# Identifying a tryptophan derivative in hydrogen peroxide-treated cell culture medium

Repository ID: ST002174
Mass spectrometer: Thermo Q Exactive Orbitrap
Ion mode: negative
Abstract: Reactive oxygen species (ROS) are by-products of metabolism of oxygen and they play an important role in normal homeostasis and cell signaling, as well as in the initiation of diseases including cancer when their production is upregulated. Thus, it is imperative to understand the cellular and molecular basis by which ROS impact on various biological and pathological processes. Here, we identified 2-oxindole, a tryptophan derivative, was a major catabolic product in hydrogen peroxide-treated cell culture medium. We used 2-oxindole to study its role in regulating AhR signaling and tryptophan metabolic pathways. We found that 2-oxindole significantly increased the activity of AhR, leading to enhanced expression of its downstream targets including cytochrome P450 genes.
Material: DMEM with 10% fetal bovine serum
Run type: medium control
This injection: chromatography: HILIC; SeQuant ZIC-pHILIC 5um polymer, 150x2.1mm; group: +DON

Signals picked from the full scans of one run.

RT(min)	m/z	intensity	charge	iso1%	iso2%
11.12	293.0557	1.9e4	-	-	-
11.12	125.0044	1.8e4	-	-	-
11.15	297.0753	1.2e5	-	-	-
11.15	167.0429	1.1e5	-	-	-
11.15	206.0356	8.0e4	-	-	-
11.15	148.0710	6.9e4	-	-	-
11.15	234.0606	6.4e4	-	-	-
11.15	190.0579	5.4e4	-	-	-
11.15	145.0922	5.2e4	-	-	-
11.15	296.1477	4.4e4	-	-	-
11.15	146.0897	3.5e4	-	-	-
11.15	275.0934	3.4e4	-	-	-
11.15	212.0526	2.8e4	-	-	-
11.15	88.0577	2.2e4	-	-	-
11.15	188.0338	2.1e4	-	-	-
11.18	163.0617	1.8e5	-	-	-
11.18	265.0830	1.1e5	-	-	-
11.18	134.0350	7.8e4	-	-	-
11.18	105.0447	6.5e4	-	-	-
11.18	157.0511	6.1e4	-	-	-
11.18	159.0666	5.5e4	-	-	-
11.18	160.0507	4.3e4	-	-	-
11.18	202.0728	4.0e4	-	-	-
11.18	271.0040	3.3e4	-	-	-
11.18	162.0776	2.7e4	-	-	-
11.18	160.0619	2.6e4	-	-	-
11.18	174.0777	2.5e4	-	-	-
11.18	166.0612	2.5e4	-	-	-
11.18	119.0240	2.4e4	-	-	-
11.18	164.0820	1.9e4	-	-	-
11.18	79.9563	1.8e4	-	-	-
11.18	298.9721	1.7e4	-	-	-
11.20	152.0013	1.2e5	-	-	-
11.20	297.9727	1.1e5	-	-	-
11.20	94.9966	6.3e4	-	-	-
11.20	189.0776	5.1e4	-	-	-
11.20	195.0292	4.3e4	-	-	-
11.20	375.9504	2.4e4	-	-	-
11.20	125.0057	2.4e4	-	-	-
11.20	106.0608	2.0e4	-	-	-
